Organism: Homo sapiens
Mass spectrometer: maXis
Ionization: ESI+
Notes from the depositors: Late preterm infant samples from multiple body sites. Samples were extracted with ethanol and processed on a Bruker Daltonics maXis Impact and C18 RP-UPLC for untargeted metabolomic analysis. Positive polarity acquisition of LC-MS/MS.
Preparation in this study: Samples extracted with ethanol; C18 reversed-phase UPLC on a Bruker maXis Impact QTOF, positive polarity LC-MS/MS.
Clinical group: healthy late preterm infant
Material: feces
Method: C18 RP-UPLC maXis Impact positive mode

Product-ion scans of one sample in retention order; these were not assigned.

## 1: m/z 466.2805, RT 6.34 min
Mass	intensity
81.069	2
97.100	3
121.097	3
133.082	2
135.113	3
149.129	2
155.006	3
173.017	2
191.101	3
216.058	4
233.073	2
233.222	4
251.230	4
294.271	16
295.274	3
325.265	100
326.269	23
327.268	2

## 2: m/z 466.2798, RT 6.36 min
Mass	intensity
83.082	4
89.057	6
95.084	4
97.097	2
109.099	3
121.097	3
133.080	4
135.114	6
149.129	4
155.007	3
173.015	2
191.103	5
251.229	4
294.271	21
295.271	2
325.265	100
326.266	19
327.268	3

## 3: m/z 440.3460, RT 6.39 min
Mass	intensity
84.079	18
85.098	36
89.057	59
105.031	10
117.092	11
121.099	11
133.082	100
135.112	10
141.050	11
149.057	15
152.989	18
165.086	18
177.109	43
180.986	35
195.116	11
283.166	29
289.207	10
423.318	15

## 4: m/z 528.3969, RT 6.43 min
Mass	intensity
89.059	45
105.029	18
109.101	15
133.082	62
149.055	100
159.117	15
177.053	14
177.106	33
195.058	20
233.070	15
261.106	30
267.110	31
273.234	17
351.129	15
407.195	15
467.211	44
511.359	19
525.349	14

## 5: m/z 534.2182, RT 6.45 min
Mass	intensity
105.031	11
113.056	3
149.055	100
150.059	11
151.062	1
193.080	10
347.098	1
351.134	3
417.139	1
531.349	2
532.351	1

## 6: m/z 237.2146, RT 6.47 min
Mass	intensity
77.037	6
81.067	14
91.051	4
93.069	12
95.046	8
95.082	8
97.062	4
105.031	100
106.036	6
107.083	7
109.099	6
121.098	10
135.113	15
149.130	8
163.071	18
192.170	6
219.204	5
231.085	5

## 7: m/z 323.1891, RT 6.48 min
Mass	intensity
109.002	11
136.996	100
137.999	4
155.006	13
211.067	4

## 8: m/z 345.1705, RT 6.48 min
Mass	intensity
105.031	97
106.035	10
158.979	3
163.071	100
164.073	10
215.016	3
233.048	8
289.109	26
345.171	58

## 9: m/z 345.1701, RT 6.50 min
Mass	intensity
105.031	84
106.034	6
109.063	3
135.043	4
149.056	3
163.071	100
164.074	9
197.005	3
215.017	3
215.038	4
233.048	3
235.026	5
289.110	7
291.090	6
345.169	15

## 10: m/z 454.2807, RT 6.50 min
Mass	intensity
93.070	6
95.085	5
105.030	6
147.110	6
149.055	12
151.109	5
155.007	13
163.067	7
173.019	6
282.271	16
313.229	6
313.263	100
314.270	20
451.218	11
451.283	6
451.344	6
452.214	6
454.275	8

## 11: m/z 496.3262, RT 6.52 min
Mass	intensity
86.094	4
95.082	1
104.104	27
105.108	2
124.996	7
184.068	100
185.071	7
258.102	3
261.105	2
313.265	5
314.269	1
478.314	4
496.326	18

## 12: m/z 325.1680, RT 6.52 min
Mass	intensity
98.961	2
98.982	40
105.032	2
109.002	3
110.981	18
116.990	3
128.991	2
136.996	17
138.975	50
155.006	3
156.985	100
174.996	3
178.996	3
197.007	2
213.047	9
215.018	5
262.209	2
308.217	2

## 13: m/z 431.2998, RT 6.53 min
Mass	intensity
88.038	6
97.098	9
106.047	37
109.099	5
111.113	5
116.031	17
135.112	6
145.057	100
149.057	5
163.067	21
233.220	16
251.229	14
280.255	29
281.260	6
298.264	11
326.260	13
395.281	8
413.288	8

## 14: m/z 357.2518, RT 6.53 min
Mass	intensity
95.083	8
105.031	45
107.082	7
119.083	6
121.096	6
135.111	6
163.069	27
215.012	5
329.194	5
355.271	20
357.253	100

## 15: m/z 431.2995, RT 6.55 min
Mass	intensity
97.098	7
106.047	60
116.031	17
135.113	8
145.056	100
146.059	7
149.054	7
149.127	8
163.067	22
233.220	14
251.230	24
252.233	5
280.257	41
281.259	7
298.263	8
326.260	13
395.279	11
413.295	6

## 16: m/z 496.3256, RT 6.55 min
Mass	intensity
86.094	4
89.056	2
104.104	24
105.032	1
105.107	1
124.996	5
133.080	2
149.058	1
184.068	100
185.072	6
186.075	1
258.103	3
261.100	8
262.104	1
313.265	5
478.321	4
493.227	1
496.323	19

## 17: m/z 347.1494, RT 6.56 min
Mass	intensity
95.047	5
105.030	100
106.033	37
107.037	7
136.046	4
145.095	4
149.057	9
150.058	4
155.064	4
160.987	5
163.071	44
164.074	34
165.076	18
178.997	8
197.006	18
215.016	17
235.027	5
291.089	10

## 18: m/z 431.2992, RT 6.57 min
Mass	intensity
97.098	6
106.047	54
111.113	5
116.030	19
121.097	6
135.113	10
145.056	100
146.057	5
149.128	5
163.066	24
233.219	13
251.230	20
280.256	40
281.258	6
298.266	10
326.258	11
395.277	8
413.290	7

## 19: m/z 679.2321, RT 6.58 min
Mass	intensity
163.070	1
335.179	3
335.208	7
336.214	2
337.095	100
337.188	2
337.226	1
338.098	20
339.101	3
353.190	3
365.125	67
366.129	14
367.130	2
677.322	1

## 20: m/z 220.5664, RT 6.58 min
Mass	intensity
77.037	11
95.047	9
105.031	94
106.036	6
116.995	4
150.979	18
160.986	20
168.990	11
178.996	37
197.006	72
198.012	4
215.016	100
216.022	4
217.024	3
217.068	3
219.009	3

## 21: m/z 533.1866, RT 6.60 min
Mass	intensity
105.030	95
106.034	9
163.071	77
164.074	8
178.997	6
197.006	8
215.017	13
341.059	3
359.070	6
362.117	77
363.120	9
399.100	11
503.123	100
504.126	33
505.129	6
521.133	12
522.136	3
531.351	4

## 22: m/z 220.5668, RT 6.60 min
Mass	intensity
77.036	9
95.046	17
105.032	85
106.036	9
116.998	9
148.984	4
150.980	23
160.986	12
170.992	4
178.997	48
184.000	4
197.006	80
209.019	4
215.017	100
216.021	9

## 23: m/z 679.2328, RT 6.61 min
Mass	intensity
335.208	3
337.095	100
338.098	18
339.100	3
365.125	62
366.129	14
367.133	2
676.382	2
676.883	1

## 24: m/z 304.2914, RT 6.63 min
Mass	intensity
91.052	100
92.056	10
105.031	4
168.987	2
177.121	2
212.231	93
213.236	15
215.017	3
304.292	86

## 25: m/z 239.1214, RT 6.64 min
Mass	intensity
77.035	4
95.046	5
105.030	100
106.036	3
163.071	19
193.071	4
197.007	10
215.015	16
216.021	2

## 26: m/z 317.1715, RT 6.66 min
Mass	intensity
85.026	2
105.030	38
106.034	2
112.986	2
120.023	3
126.023	3
127.033	2
128.020	2
130.998	17
141.027	2
147.027	10
149.008	18
149.055	100
150.059	10
156.032	9
165.037	3
167.017	8
184.045	10

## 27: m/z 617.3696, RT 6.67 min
Mass	intensity
156.031	2
184.044	13
261.102	8
277.081	21
317.173	2
331.944	2
379.108	3
393.959	3
413.965	3
415.962	3
455.976	4
475.979	4
477.975	7
525.326	12
526.330	4
539.991	19
558.001	8
617.370	100

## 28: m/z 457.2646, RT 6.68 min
Mass	intensity
89.058	1
149.058	1
184.046	1
313.153	1
454.180	5
455.182	2
457.264	100

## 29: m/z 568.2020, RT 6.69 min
Mass	intensity
86.095	1
105.030	8
149.055	100
150.059	10
193.080	11
194.083	1
199.173	2
227.169	4
233.071	2
340.249	2
381.083	3
385.120	1
451.124	2
566.321	1

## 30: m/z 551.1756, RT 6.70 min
Mass	intensity
105.030	11
106.034	1
149.055	100
150.059	10
151.067	1
163.072	4
193.081	6
548.365	2
